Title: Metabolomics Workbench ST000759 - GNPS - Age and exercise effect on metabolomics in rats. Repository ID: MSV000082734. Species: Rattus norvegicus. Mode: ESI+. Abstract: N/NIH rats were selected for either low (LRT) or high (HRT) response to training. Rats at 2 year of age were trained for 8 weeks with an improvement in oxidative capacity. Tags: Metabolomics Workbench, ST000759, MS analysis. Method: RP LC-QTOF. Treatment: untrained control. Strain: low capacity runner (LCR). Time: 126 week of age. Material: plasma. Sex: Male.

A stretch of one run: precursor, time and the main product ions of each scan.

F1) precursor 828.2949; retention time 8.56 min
INTENSE [> 20 %]: 88.114 828.295 | MODERATE [5–20 %]: 184.072 687.632 810.704 | FAINT [≤ 5 %]: 264.265 265.274 514.362 577.514 645.490 647.647 648.654 743.529 768.506 768.577 769.482 809.685 811.492

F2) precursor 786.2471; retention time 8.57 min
INTENSE [> 20 %]: 184.073 786.249

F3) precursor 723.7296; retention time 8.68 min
INTENSE [> 20 %]: 88.114 370.354 723.730 | MODERATE [5–20 %]: 369.352 618.615 636.629 | FAINT [≤ 5 %]: 161.133 264.267 301.215 302.217 319.224 600.604 608.575 663.449 688.570 706.501 706.579 721.411

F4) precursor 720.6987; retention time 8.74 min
INTENSE [> 20 %]: 369.351 579.533 | MODERATE [5–20 %]: 317.209 335.222 656.635 702.667 703.560 | FAINT [≤ 5 %]: 59.063 184.072 299.203 308.291 454.416 685.616 703.489

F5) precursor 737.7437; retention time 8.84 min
INTENSE [> 20 %]: 88.114 632.631 737.746 | MODERATE [5–20 %]: 650.641 | FAINT [≤ 5 %]: 264.269 614.617 702.574

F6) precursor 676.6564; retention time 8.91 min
INTENSE [> 20 %]: 264.268 658.646 676.650 | MODERATE [5–20 %]: 628.635 640.637 | FAINT [≤ 5 %]: 282.277 290.287

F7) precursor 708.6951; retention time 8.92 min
INTENSE [> 20 %]: 708.691 | MODERATE [5–20 %]: 59.063 632.631 | FAINT [≤ 5 %]: 88.114 407.310 409.328 411.345 435.340 437.348 521.464 575.502 603.539 614.605 650.644 655.542 663.453 691.468 691.596

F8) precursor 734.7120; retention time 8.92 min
INTENSE [> 20 %]: 88.111 184.072 369.357 435.343 437.366 463.375 489.391 545.434 573.476 601.516 609.255 633.638 699.610 717.518 717.595 | MODERATE [5–20 %]: 439.374 465.391 717.577

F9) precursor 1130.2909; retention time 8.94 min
INTENSE [> 20 %]: 1130.289 | MODERATE [5–20 %]: 355.068 371.099 429.086 445.118 | FAINT [≤ 5 %]: 266.998 281.049 297.084 341.017 503.103 519.136 593.150

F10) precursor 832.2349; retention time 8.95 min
INTENSE [> 20 %]: 355.069 832.235 | MODERATE [5–20 %]: 221.084 281.051 429.087 503.106 | FAINT [≤ 5 %]: 147.066 207.032 266.998 295.103 341.017 400.984 415.036 577.120 815.209

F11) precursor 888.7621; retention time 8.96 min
INTENSE [> 20 %]: 853.724 888.758 | MODERATE [5–20 %]: 573.486 575.503 597.486 599.504 871.734 | FAINT [≤ 5 %]: 571.472 591.490 601.517 835.716

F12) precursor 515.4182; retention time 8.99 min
INTENSE [> 20 %]: 143.017 329.212 515.414 | MODERATE [5–20 %]: 55.021 88.114 89.119 455.214 | FAINT [≤ 5 %]: 89.006 102.131 115.023 161.026 479.327 513.773

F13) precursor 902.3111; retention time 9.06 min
INTENSE [> 20 %]: 88.114 902.314 | FAINT [≤ 5 %]: 184.076 575.501 605.479 611.484 815.728 842.450 842.562 843.606 866.700 867.695 867.724 885.737 893.722

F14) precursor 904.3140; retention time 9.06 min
INTENSE [> 20 %]: 88.113 904.317 | MODERATE [5–20 %]: 577.516 | FAINT [≤ 5 %]: 184.071 551.513 605.499 627.531 648.503 821.468 844.571 846.662 867.687 868.688 868.725 869.698 869.721 869.743 887.582

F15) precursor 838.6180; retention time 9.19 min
INTENSE [> 20 %]: 778.583 838.615 | MODERATE [5–20 %]: 419.241 551.500 565.479 577.513 761.503 | FAINT [≤ 5 %]: 547.468 680.615 773.537 791.551

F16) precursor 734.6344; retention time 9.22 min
INTENSE [> 20 %]: 184.073 367.331 369.351 | MODERATE [5–20 %]: 88.111 161.135 385.007 412.362 547.314 609.255 641.617 641.643 671.556 696.623 698.576 699.627 716.608 716.636 717.607

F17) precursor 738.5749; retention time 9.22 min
INTENSE [> 20 %]: 680.614 738.576 | FAINT [≤ 5 %]: 80.948 369.344 433.285 439.357 440.377 441.382 464.379 492.416 493.419 548.467 576.504 577.506 580.549 685.564 703.559 703.583

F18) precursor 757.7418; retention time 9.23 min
INTENSE [> 20 %]: 100.113 757.738 | MODERATE [5–20 %]: 337.239 697.585 | FAINT [≤ 5 %]: 83.087 338.242 696.582

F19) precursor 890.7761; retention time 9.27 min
INTENSE [> 20 %]: 573.485 577.515 855.739 890.773 | MODERATE [5–20 %]: 261.220 575.500 591.495 593.503 599.500 601.514 617.504 837.725 873.745 | FAINT [≤ 5 %]: 576.504 592.498 603.533 616.499

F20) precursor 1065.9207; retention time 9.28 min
INTENSE [> 20 %]: 391.284 640.625 675.667 1065.924 | MODERATE [5–20 %]: 149.022 261.156 408.314 895.742 923.734 1005.802 | FAINT [≤ 5 %]: 279.153 279.164 310.314 360.351 680.608 781.554 895.719 1048.871

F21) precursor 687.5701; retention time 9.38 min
INTENSE [> 20 %]: 319.225 369.349 687.560 | FAINT [≤ 5 %]: 135.116 161.130 243.209 257.222 430.375

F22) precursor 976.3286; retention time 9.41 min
INTENSE [> 20 %]: 976.325 | MODERATE [5–20 %]: 88.112 894.678 911.479 | FAINT [≤ 5 %]: 371.105 677.463 821.452 832.586 891.538 891.682 894.736 916.146 916.476 916.631 918.708 940.524 941.528 958.519

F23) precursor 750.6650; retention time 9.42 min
INTENSE [> 20 %]: 88.113 750.665 | MODERATE [5–20 %]: 453.393 477.392 575.502 | FAINT [≤ 5 %]: 449.358 451.360 463.388 479.406 491.425 493.419 521.460 561.481 577.509 603.540 715.589 732.712 748.265

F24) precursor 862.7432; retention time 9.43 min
INTENSE [> 20 %]: 589.479 845.715 862.740 | MODERATE [5–20 %]: 549.484 551.500 563.465 827.710 | FAINT [≤ 5 %]: 277.215 517.422 543.448 561.449 571.469 575.499 577.517 591.495 603.531 605.545 617.512

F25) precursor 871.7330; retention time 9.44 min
INTENSE [> 20 %]: 871.730 | MODERATE [5–20 %]: 577.515 589.479 615.496 | FAINT [≤ 5 %]: 277.215 575.502 591.493

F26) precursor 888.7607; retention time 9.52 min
INTENSE [> 20 %]: 888.758 | MODERATE [5–20 %]: 575.503 577.517 589.480 591.495 601.517 615.494 853.726 871.734 | FAINT [≤ 5 %]: 543.438 571.471 573.482 579.530 587.470 597.483 599.500 603.531 623.502

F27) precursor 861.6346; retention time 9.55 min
INTENSE [> 20 %]: 861.630 | MODERATE [5–20 %]: 601.513 602.519 | FAINT [≤ 5 %]: 88.112 184.072 562.442 574.488 577.511 579.527 760.590 815.676 844.690 844.710 844.854

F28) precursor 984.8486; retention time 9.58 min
INTENSE [> 20 %]: 899.766 967.734 | MODERATE [5–20 %]: 88.113 281.051 283.048 343.014 355.070 430.082 431.086 432.087 433.081 623.507 639.496 647.492 649.515 671.494 871.689 899.689

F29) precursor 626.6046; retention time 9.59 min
INTENSE [> 20 %]: 353.342 367.354 507.513 626.601 | MODERATE [5–20 %]: 325.306 381.372 609.583 | FAINT [≤ 5 %]: 88.111 339.308 339.322 507.338 591.563 609.608

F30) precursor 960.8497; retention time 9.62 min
INTENSE [> 20 %]: 88.114 625.516 647.497 649.515 943.735 | MODERATE [5–20 %]: 615.499 623.497 924.752 925.784 943.807 | FAINT [≤ 5 %]: 339.287 599.498 601.525 639.490 925.743 945.710

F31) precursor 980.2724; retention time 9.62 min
INTENSE [> 20 %]: 980.272 | MODERATE [5–20 %]: 221.084 281.051 341.018 355.070 429.088 503.106 | FAINT [≤ 5 %]: 147.065 207.032 266.999 295.103 369.122 400.984 415.036 725.158 963.249 963.726 977.145

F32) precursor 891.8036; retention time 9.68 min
INTENSE [> 20 %]: 577.518 578.519 590.481 591.497 592.498 617.511 618.514 856.742 874.752 | MODERATE [5–20 %]: 545.456 546.453 574.489 575.501 576.502 579.529 580.535 589.477 600.500

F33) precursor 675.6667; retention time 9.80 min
INTENSE [> 20 %]: 338.341 640.626 658.644 675.674 | MODERATE [5–20 %]: 321.317 360.359

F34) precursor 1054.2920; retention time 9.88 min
INTENSE [> 20 %]: 1054.288 | MODERATE [5–20 %]: 221.085 281.051 355.070 429.088 503.106 | FAINT [≤ 5 %]: 147.065 207.032 266.999 295.103 341.018 369.121 415.036 489.057 577.125 1037.265 1050.931

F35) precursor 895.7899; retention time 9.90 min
INTENSE [> 20 %]: 573.485 574.489 575.501 576.504 596.473 597.486 598.488 600.504 602.519 624.503 878.726 | MODERATE [5–20 %]: 548.472 595.469 599.500 601.516 622.488 623.500 650.519

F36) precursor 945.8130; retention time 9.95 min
INTENSE [> 20 %]: 599.500 600.503 623.500 624.503 625.515 626.519 648.502 928.741 | MODERATE [5–20 %]: 337.272 338.276 339.288 598.487 645.484 646.487 647.499 650.519 672.503 910.724

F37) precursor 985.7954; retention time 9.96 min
INTENSE [> 20 %]: 900.702 985.789 | MODERATE [5–20 %]: 925.703 | FAINT [≤ 5 %]: 59.063 623.497 927.725

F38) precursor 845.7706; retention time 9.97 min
INTENSE [> 20 %]: 546.457 547.469 548.472 549.485 550.488 571.469 572.472 573.484 574.487 576.503 599.501 600.503 828.709 | MODERATE [5–20 %]: 545.452 575.499 578.519 602.518 810.700

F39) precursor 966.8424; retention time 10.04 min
INTENSE [> 20 %]: 88.113 966.839

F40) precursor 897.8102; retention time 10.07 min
INTENSE [> 20 %]: 575.500 576.503 597.484 598.488 599.499 600.502 601.516 602.518 624.503 880.740 | MODERATE [5–20 %]: 261.220 550.486 574.487 578.518 604.534 623.500 626.518 862.731

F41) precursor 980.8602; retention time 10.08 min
INTENSE [> 20 %]: 102.128 980.853 | MODERATE [5–20 %]: 963.722 | FAINT [≤ 5 %]: 88.113 100.113 655.487

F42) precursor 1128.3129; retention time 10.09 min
INTENSE [> 20 %]: 1128.306 | MODERATE [5–20 %]: 281.050 355.069 429.087 503.105 1111.282 | FAINT [≤ 5 %]: 147.066 207.032 221.084 266.997 295.103 341.017 369.121 415.036 489.055 577.123 651.141 1124.702

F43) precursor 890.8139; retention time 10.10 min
INTENSE [> 20 %]: 88.113 890.805 | MODERATE [5–20 %]: 575.498 577.513 | FAINT [≤ 5 %]: 603.527 617.515 873.741

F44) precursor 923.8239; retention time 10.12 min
INTENSE [> 20 %]: 575.500 576.503 601.515 602.519 624.504 625.515 626.519 649.514 650.518 652.534 906.756 | MODERATE [5–20 %]: 313.255 574.488 577.508 578.514 600.504 623.500 888.746

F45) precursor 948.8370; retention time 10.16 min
INTENSE [> 20 %]: 599.500 601.515 649.515 651.531 931.769 | MODERATE [5–20 %]: 313.251 337.274 339.288 602.519 603.525 625.514 626.521 627.525 653.546 913.757 | FAINT [≤ 5 %]: 315.267 675.527 945.768

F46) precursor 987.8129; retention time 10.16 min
INTENSE [> 20 %]: 902.725 987.803 | MODERATE [5–20 %]: 927.682 927.719 | FAINT [≤ 5 %]: 59.063 132.077 132.139 133.094 575.490 600.490 601.519 625.513 640.533 641.533 905.744 929.731 929.767 970.781

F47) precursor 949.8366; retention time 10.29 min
INTENSE [> 20 %]: 603.531 604.535 649.516 650.519 932.773 | MODERATE [5–20 %]: 293.226 311.237 312.240 339.289 601.516 602.520 628.535 648.504 652.535 | FAINT [≤ 5 %]: 265.252 340.293 914.761 946.766

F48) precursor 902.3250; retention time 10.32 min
INTENSE [> 20 %]: 578.518 579.524 580.527 597.863 601.516 602.519 603.526 604.538 884.774 902.318 | MODERATE [5–20 %]: 577.514 600.502 605.539 613.888 626.520 627.523 628.527 885.773

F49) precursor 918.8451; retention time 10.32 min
INTENSE [> 20 %]: 88.114 918.841 | MODERATE [5–20 %]: 613.889 | FAINT [≤ 5 %]: 575.500 614.894

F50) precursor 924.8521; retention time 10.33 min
INTENSE [> 20 %]: 313.258 575.498 577.513 603.530 625.513 627.530 651.528 907.767 | MODERATE [5–20 %]: 295.241 315.267 339.288 601.515 889.759 921.842 | FAINT [≤ 5 %]: 297.257 337.273 369.277 653.549

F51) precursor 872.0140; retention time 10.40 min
INTENSE [> 20 %]: 572.481 573.486 574.499 587.486 598.491 853.739 853.811 854.719

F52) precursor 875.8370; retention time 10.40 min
INTENSE [> 20 %]: 575.499 576.503 577.514 578.517 601.514 602.518 858.757 | MODERATE [5–20 %]: 263.237 574.489 603.536 604.532 840.748 872.992 | FAINT [≤ 5 %]: 264.240 265.252 313.274 339.289

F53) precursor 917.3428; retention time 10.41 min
INTENSE [> 20 %]: 612.882 613.889 917.340 | MODERATE [5–20 %]: 611.877 614.893

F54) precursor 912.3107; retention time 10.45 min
INTENSE [> 20 %]: 608.858 912.311 | MODERATE [5–20 %]: 591.532 607.852 609.866 610.869 611.879 612.886 | FAINT [≤ 5 %]: 269.227 287.236 565.513 589.519 606.842 613.522 613.892 625.515 639.540 895.771

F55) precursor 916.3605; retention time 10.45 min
INTENSE [> 20 %]: 611.878 612.884 613.889 | MODERATE [5–20 %]: 610.869 | FAINT [≤ 5 %]: 614.894

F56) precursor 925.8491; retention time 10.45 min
INTENSE [> 20 %]: 577.518 578.522 579.533 580.536 624.506 652.537 908.775 | MODERATE [5–20 %]: 311.236 313.262 603.534 604.536 605.547 606.551 623.503 625.519 626.520 628.536 651.531

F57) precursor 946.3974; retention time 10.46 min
INTENSE [> 20 %]: 88.113 102.129 | MODERATE [5–20 %]: 89.115 100.114 578.529 579.534 580.539 601.510 647.491 652.516

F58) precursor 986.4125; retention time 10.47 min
INTENSE [> 20 %]: 986.413 | MODERATE [5–20 %]: 88.113 102.129 | FAINT [≤ 5 %]: 89.119 103.130 641.540

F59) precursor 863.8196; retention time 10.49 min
INTENSE [> 20 %]: 563.500 564.503 565.516 566.519 575.500 576.504 577.516 578.520 589.516 590.519 604.534 | MODERATE [5–20 %]: 561.483 562.488 592.534 603.531 846.751

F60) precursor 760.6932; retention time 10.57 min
INTENSE [> 20 %]: 88.113 184.073 760.689 | MODERATE [5–20 %]: 88.078 | FAINT [≤ 5 %]: 116.147 185.079 758.288

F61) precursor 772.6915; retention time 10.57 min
INTENSE [> 20 %]: 100.113 343.193 772.693 | MODERATE [5–20 %]: 344.198 | FAINT [≤ 5 %]: 83.087 161.132 175.144 184.075 369.352 370.344

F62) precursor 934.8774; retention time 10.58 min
INTENSE [> 20 %]: 102.128 934.865 | FAINT [≤ 5 %]: 74.098 88.113 630.553

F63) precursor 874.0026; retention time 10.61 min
INTENSE [> 20 %]: 574.495 575.503 576.513 600.508 602.502 856.747 | MODERATE [5–20 %]: 184.080 552.511 573.483 573.532 577.506 591.529 599.508 600.481 601.525 786.613 838.743 | FAINT [≤ 5 %]: 599.489

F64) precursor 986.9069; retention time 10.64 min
INTENSE [> 20 %]: 102.129 986.903 | FAINT [≤ 5 %]: 100.113

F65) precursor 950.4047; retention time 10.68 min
INTENSE [> 20 %]: 613.887 645.944 950.400 | FAINT [≤ 5 %]: 605.544 612.884 614.892 644.937 646.955

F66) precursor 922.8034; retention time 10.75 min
INTENSE [> 20 %]: 88.113 577.515 | MODERATE [5–20 %]: 623.497 649.518 905.764 | FAINT [≤ 5 %]: 578.513 579.531 580.536 601.522 606.546 625.514 862.780

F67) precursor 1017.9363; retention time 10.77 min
INTENSE [> 20 %]: 369.350 883.765 935.790 959.792 | MODERATE [5–20 %]: 102.127 157.096 671.590 672.596 718.638 720.579 957.686 957.742 962.733 985.802 999.857 1000.830 1000.876 1014.594

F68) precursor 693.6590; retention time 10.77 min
INTENSE [> 20 %]: 369.351 370.354

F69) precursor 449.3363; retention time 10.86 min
INTENSE [> 20 %]: 59.063 449.341 | MODERATE [5–20 %]: 88.114 102.128 350.340 366.163 | FAINT [≤ 5 %]: 127.085 266.944 414.292

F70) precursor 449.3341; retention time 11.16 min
INTENSE [> 20 %]: 59.063 102.127 | MODERATE [5–20 %]: 89.121 365.106 414.307 | FAINT [≤ 5 %]: 88.117

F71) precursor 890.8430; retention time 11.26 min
INTENSE [> 20 %]: 593.586 617.585 890.840 | MODERATE [5–20 %]: 575.498 589.554 591.539 603.525 873.825 | FAINT [≤ 5 %]: 591.581 619.604 808.580 855.731 855.884 873.790

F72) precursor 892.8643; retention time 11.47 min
INTENSE [> 20 %]: 593.583 619.598 892.860 | MODERATE [5–20 %]: 575.376 577.517 591.566 621.617 827.658 857.701 875.836 | FAINT [≤ 5 %]: 605.551 647.626 875.718

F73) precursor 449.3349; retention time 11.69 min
INTENSE [> 20 %]: 59.063 449.339 | FAINT [≤ 5 %]: 88.113 102.128 350.340 414.287

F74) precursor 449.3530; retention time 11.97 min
INTENSE [> 20 %]: 59.063 | MODERATE [5–20 %]: 102.128 | FAINT [≤ 5 %]: 88.114
